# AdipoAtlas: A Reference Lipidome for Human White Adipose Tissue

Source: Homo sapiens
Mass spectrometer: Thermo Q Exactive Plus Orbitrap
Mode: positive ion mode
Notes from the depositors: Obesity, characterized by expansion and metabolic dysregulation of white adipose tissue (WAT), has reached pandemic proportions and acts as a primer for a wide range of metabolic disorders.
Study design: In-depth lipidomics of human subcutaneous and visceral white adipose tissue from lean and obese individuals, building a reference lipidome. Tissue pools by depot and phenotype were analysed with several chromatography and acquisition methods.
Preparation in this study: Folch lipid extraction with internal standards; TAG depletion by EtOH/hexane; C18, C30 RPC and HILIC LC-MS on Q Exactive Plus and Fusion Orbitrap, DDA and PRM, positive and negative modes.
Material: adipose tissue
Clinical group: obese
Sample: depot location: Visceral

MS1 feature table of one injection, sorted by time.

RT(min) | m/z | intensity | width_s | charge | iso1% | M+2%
22.47 | 125.986 | 9.3e5 | 52 | - | - | -
22.48 | 114.092 | 1.8e6 | 14 | - | - | -
22.51 | 764.676 | 3.9e6 | 12 | 1 | 53 | 15
22.51 | 769.631 | 3.3e6 | 12 | 1 | 51 | 15
22.51 | 795.647 | 2.9e6 | 18 | 1 | 56 | 15
22.51 | 146.980 | 2.4e6 | 4 | - | - | -
22.51 | 785.605 | 1.2e6 | 12 | 1 | 45 | 17
22.51 | 811.621 | 1.0e6 | 8 | 1 | 56 | -
22.52 | 790.691 | 3.2e6 | 17 | 1 | 58 | 13
22.53 | 118.065 | 1.9e6 | 13 | - | - | -
22.54 | 214.084 | 2.1e6 | 15 | - | - | -
22.54 | 216.094 | 1.2e6 | 506 | - | - | -
22.56 | 215.089 | 1.9e6 | 35 | - | - | -
22.59 | 214.085 | 2.5e6 | 13 | - | - | -
22.59 | 214.095 | 1.6e6 | 14 | - | - | -
22.59 | 403.357 | 7.5e5 | 9 | - | - | -
22.60 | 806.709 | 1.8e6 | 9 | - | - | -
22.60 | 160.023 | 9.4e5 | 12 | - | - | -
22.60 | 827.688 | 8.0e5 | 8 | 1 | 50 | -
22.63 | 816.707 | 3.5e6 | 16 | 1 | 52 | 14
22.63 | 805.706 | 3.2e6 | 9 | - | - | -
22.63 | 821.662 | 3.2e6 | 14 | 1 | 59 | 16
22.63 | 807.713 | 6.3e5 | 8 | 1 | 22 | -
22.63 | 838.640 | 5.9e5 | 15 | - | - | -
22.64 | 214.085 | 2.6e6 | 19 | - | - | -
22.65 | 114.092 | 1.7e6 | 2 | - | - | -
22.65 | 214.096 | 1.6e6 | 3 | - | - | -
22.66 | 837.636 | 1.1e6 | 15 | - | - | -
22.66 | 146.980 | 2.3e6 | 4 | - | - | -
22.67 | 118.065 | 1.7e6 | 4 | - | - | -
22.69 | 177.055 | 3.5e6 | 160 | - | - | -
22.69 | 212.074 | 2.6e6 | 101 | - | - | -
22.70 | 214.098 | 6.5e5 | 4 | - | - | -
22.71 | 843.726 | 1.1e6 | 12 | - | - | -
22.73 | 118.065 | 1.8e6 | 2 | - | - | -
22.73 | 159.030 | 1.3e6 | 19 | - | - | -
22.73 | 171.149 | 8.0e5 | 508 | - | - | -
22.75 | 144.982 | 5.2e6 | 54 | - | - | -
22.75 | 146.980 | 2.2e6 | 8 | - | - | -
22.75 | 216.923 | 1.1e6 | 120 | - | - | -
22.77 | 114.092 | 1.8e6 | 22 | 1 | 9 | -
22.77 | 847.678 | 1.7e6 | 13 | 1 | 61 | 18
22.77 | 842.722 | 1.7e6 | 12 | - | - | -
22.77 | 863.652 | 7.1e5 | 11 | - | - | -
22.78 | 874.697 | 7.2e5 | 19 | - | - | -
22.80 | 214.084 | 2.0e6 | 9 | - | - | -
22.82 | 160.023 | 8.5e5 | 8 | - | - | -
22.83 | 158.154 | 1.1e6 | 39 | - | - | -
22.83 | 163.133 | 5.1e5 | 242 | - | - | -
22.84 | 899.767 | 1.2e6 | 11 | 1 | 63 | 20
22.84 | 925.782 | 7.0e5 | 8 | 1 | 65 | 19
22.85 | 498.901 | 5.1e5 | 112 | - | - | -
22.86 | 149.023 | 3.2e6 | 24 | - | - | -
22.86 | 102.128 | 7.1e5 | 337 | - | - | -
22.86 | 284.295 | 6.2e5 | 186 | - | - | -
22.87 | 177.055 | 3.8e6 | 48 | - | - | -
22.87 | 223.096 | 1.9e6 | 325 | - | - | -
22.90 | 146.980 | 2.4e6 | 9 | - | - | -
22.90 | 899.709 | 1.2e6 | 10 | 1 | 66 | -
22.90 | 677.551 | 8.6e5 | 8 | - | - | -
22.92 | 141.000 | 5.9e6 | 5 | - | - | -
22.92 | 236.071 | 2.5e6 | 66 | - | - | -
22.92 | 214.084 | 2.3e6 | 17 | - | - | -
22.92 | 430.914 | 9.0e5 | 118 | - | - | -
22.92 | 672.595 | 8.0e5 | 7 | 1 | 43 | -
22.92 | 252.045 | 6.0e5 | 22 | - | - | -
22.93 | 873.694 | 1.3e6 | 19 | - | - | -
22.93 | 915.683 | 5.4e5 | 9 | 1 | 54 | -
22.94 | 226.951 | 4.3e6 | 85 | - | - | -
22.94 | 158.964 | 1.0e6 | 82 | - | - | -
22.94 | 362.926 | 9.3e5 | 123 | - | - | -
22.95 | 121.123 | 1.5e6 | 110 | - | - | -
22.95 | 159.030 | 1.3e6 | 7 | - | - | -
22.97 | 868.738 | 1.3e6 | 26 | 1 | 57 | -
22.98 | 102.092 | 3.1e6 | 4 | - | - | -
22.98 | 118.065 | 1.9e6 | 17 | - | - | -
22.98 | 121.123 | 1.3e6 | 2 | - | - | -
22.99 | 217.089 | 1.5e6 | 337 | - | - | -
22.99 | 145.017 | 7.6e5 | 78 | - | - | -
23.02 | 215.089 | 2.1e6 | 11 | - | - | -
23.03 | 772.650 | 2.6e6 | 9 | - | - | -
23.03 | 146.980 | 2.0e6 | 6 | - | - | -
23.03 | 787.620 | 1.2e6 | 9 | 1 | 53 | -
23.05 | 773.653 | 8.7e5 | 9 | 1 | 15 | -
23.08 | 771.647 | 5.3e6 | 8 | - | - | -
23.08 | 745.631 | 1.7e6 | 8 | 1 | 48 | 12
23.09 | 740.676 | 5.3e6 | 7 | 1 | 47 | 13
23.09 | 820.728 | 3.7e6 | 10 | - | - | -
23.09 | 102.092 | 3.2e6 | 4 | - | - | -
23.09 | 839.652 | 2.0e6 | 11 | 1 | 55 | 15
23.09 | 813.636 | 1.7e6 | 14 | 1 | 55 | 14
23.09 | 847.757 | 5.8e5 | 6 | 1 | 31 | -
23.11 | 149.023 | 3.0e6 | 5 | - | - | -
23.13 | 821.732 | 6.0e5 | 10 | - | - | -
23.14 | 214.085 | 2.1e6 | 20 | - | - | -
23.14 | 215.089 | 2.1e6 | 53 | - | - | -
23.14 | 118.065 | 1.8e6 | 9 | - | - | -
23.15 | 160.023 | 9.6e5 | 30 | - | - | -
23.16 | 103.956 | 7.0e5 | 33 | - | - | -
23.17 | 149.023 | 3.2e6 | 3 | - | - | -
23.17 | 214.084 | 2.0e6 | 6 | - | - | -
23.17 | 171.138 | 6.3e5 | 261 | - | - | -
23.18 | 114.092 | 1.7e6 | 10 | - | - | -
23.23 | 121.123 | 1.7e6 | 19 | - | - | -
23.23 | 214.095 | 1.6e6 | 14 | 1 | 7 | -
23.24 | 849.693 | 5.7e6 | 15 | 1 | 61 | 18
23.24 | 846.744 | 1.9e6 | 16 | - | - | -
23.24 | 118.065 | 1.8e6 | 8 | - | - | -
23.24 | 865.667 | 1.5e6 | 14 | - | - | -
23.26 | 214.085 | 2.0e6 | 5 | - | - | -
23.30 | 114.092 | 1.9e6 | 3 | - | - | -
23.30 | 894.754 | 1.0e6 | 15 | 1 | 65 | -
23.30 | 125.986 | 7.1e5 | 52 | - | - | -
23.30 | 875.709 | 5.0e6 | 19 | 1 | 59 | -
23.30 | 901.725 | 3.3e6 | 15 | 1 | 62 | 22
23.30 | 891.683 | 1.3e6 | 19 | 1 | 63 | -
23.30 | 866.671 | 8.8e5 | 13 | - | - | -
23.30 | 917.699 | 8.4e5 | 15 | 1 | 65 | -
23.33 | 121.123 | 1.6e6 | 6 | - | - | -
23.34 | 146.980 | 1.8e6 | 16 | - | - | -
23.34 | 780.707 | 9.3e5 | 10 | 1 | 62 | 18
23.36 | 811.678 | 7.1e5 | 13 | 1 | 64 | 37
23.37 | 806.723 | 1.6e6 | 12 | 1 | 58 | 16
23.37 | 877.715 | 9.1e5 | 19 | - | - | -
23.38 | 214.084 | 2.4e6 | 16 | - | - | -
23.39 | 160.023 | 9.9e5 | 15 | - | - | -
23.39 | 215.095 | 6.4e5 | 4 | - | - | -
23.41 | 214.095 | 2.0e6 | 7 | - | - | -
23.41 | 832.738 | 1.4e6 | 12 | 1 | 66 | 22
23.42 | 212.074 | 2.5e6 | 31 | - | - | -
23.42 | 920.769 | 9.3e5 | 21 | 1 | 63 | -
23.43 | 925.725 | 6.6e5 | 10 | 1 | 77 | -
23.43 | 837.694 | 8.7e5 | 9 | 1 | 63 | -
23.45 | 210.058 | 1.0e6 | 1034 | - | - | -
23.46 | 114.092 | 1.8e6 | 11 | - | - | -
23.49 | 858.754 | 1.5e6 | 11 | 1 | 58 | 17
23.49 | 927.740 | 1.1e6 | 10 | 1 | 62 | 27
23.49 | 705.582 | 1.0e6 | 6 | 1 | 45 | 14
23.49 | 863.709 | 9.1e5 | 7 | 1 | 60 | 27
23.50 | 159.011 | 3.1e6 | 298 | - | - | -
23.51 | 159.030 | 1.3e6 | 3 | - | - | -
23.51 | 884.769 | 5.5e5 | 9 | - | - | -
23.53 | 214.085 | 2.4e6 | 5 | - | - | -
23.54 | 146.980 | 1.2e6 | 4 | - | - | -
23.55 | 700.627 | 1.9e6 | 8 | 1 | 50 | 12
23.55 | 841.667 | 1.8e6 | 11 | 1 | 65 | 15
23.55 | 948.800 | 1.0e6 | 7 | 1 | 51 | 19
23.60 | 146.980 | 1.2e6 | 10 | - | - | -
23.61 | 214.095 | 1.8e6 | 12 | - | - | -
23.62 | 922.785 | 3.2e6 | 11 | 1 | 71 | 29
23.62 | 827.700 | 1.6e6 | 10 | 1 | 17 | -
23.62 | 118.065 | 1.6e6 | 3 | - | - | -
23.62 | 815.652 | 6.9e5 | 9 | - | - | -
23.62 | 799.678 | 3.5e6 | 9 | 1 | 61 | 17
23.62 | 523.472 | 6.6e5 | 9 | - | - | -
23.63 | 521.456 | 5.8e5 | 8 | 1 | 43 | -
23.66 | 102.092 | 2.5e6 | 3 | 1 | 9 | -
23.67 | 867.683 | 1.7e6 | 9 | 1 | 61 | -
23.67 | 773.662 | 6.2e5 | 8 | 1 | 57 | 24
23.69 | 141.000 | 5.8e6 | 6 | - | - | -
23.69 | 118.065 | 1.7e6 | 7 | - | - | -
23.72 | 214.085 | 1.9e6 | 5 | - | - | -
23.73 | 160.023 | 1.0e6 | 19 | - | - | -
23.73 | 233.112 | 6.0e5 | 356 | - | - | -
23.73 | 214.079 | 5.2e5 | 5 | - | - | -
23.77 | 903.740 | 5.6e6 | 8 | 1 | 65 | 23
23.77 | 893.699 | 2.2e6 | 10 | 1 | 67 | -
23.77 | 919.715 | 9.8e5 | 10 | 1 | 77 | -
23.78 | 948.800 | 9.6e5 | 8 | 1 | 71 | -
23.80 | 102.092 | 3.4e6 | 13 | - | - | -
23.82 | 214.084 | 2.1e6 | 6 | - | - | -
23.82 | 214.085 | 2.0e6 | 11 | - | - | -
23.83 | 118.065 | 1.7e6 | 6 | - | - | -
23.84 | 146.980 | 1.5e6 | 8 | - | - | -
23.85 | 922.785 | 2.6e6 | 9 | 1 | 63 | -
23.85 | 836.760 | 9.4e5 | 11 | 1 | 22 | -
23.87 | 927.740 | 1.0e6 | 8 | 1 | 71 | -
23.88 | 159.011 | 3.2e6 | 20 | - | - | -
23.88 | 214.098 | 7.0e5 | 8 | - | - | -
23.89 | 808.738 | 3.7e6 | 9 | 1 | 53 | 15
23.89 | 886.785 | 2.4e6 | 9 | 1 | 54 | 19
23.89 | 839.709 | 2.0e6 | 9 | 1 | 60 | 18
23.89 | 891.740 | 1.1e6 | 8 | 1 | 48 | -
23.90 | 118.065 | 1.6e6 | 3 | - | - | -
23.91 | 141.000 | 5.9e6 | 4 | - | - | -
23.91 | 146.980 | 1.6e6 | 3 | - | - | -
23.92 | 144.982 | 3.1e6 | 12 | - | - | -
23.93 | 865.725 | 2.3e6 | 9 | 1 | 59 | 21
23.93 | 813.694 | 1.1e6 | 8 | 1 | 54 | -
23.93 | 862.775 | 9.4e5 | 10 | - | - | -
23.93 | 782.722 | 7.5e5 | 17 | 1 | 61 | -
23.94 | 881.699 | 5.8e5 | 7 | 1 | 69 | -
23.95 | 236.071 | 2.0e6 | 15 | 1 | 12 | -
23.95 | 362.926 | 7.6e5 | 18 | - | - | -
23.96 | 114.092 | 1.7e6 | 14 | - | - | -
23.96 | 118.065 | 1.6e6 | 3 | - | - | -
23.97 | 149.023 | 3.0e6 | 15 | - | - | -
23.98 | 216.923 | 8.2e5 | 16 | - | - | -
23.99 | 226.951 | 3.5e6 | 20 | - | - | -
23.99 | 945.730 | 7.2e5 | 6 | 1 | 71 | -
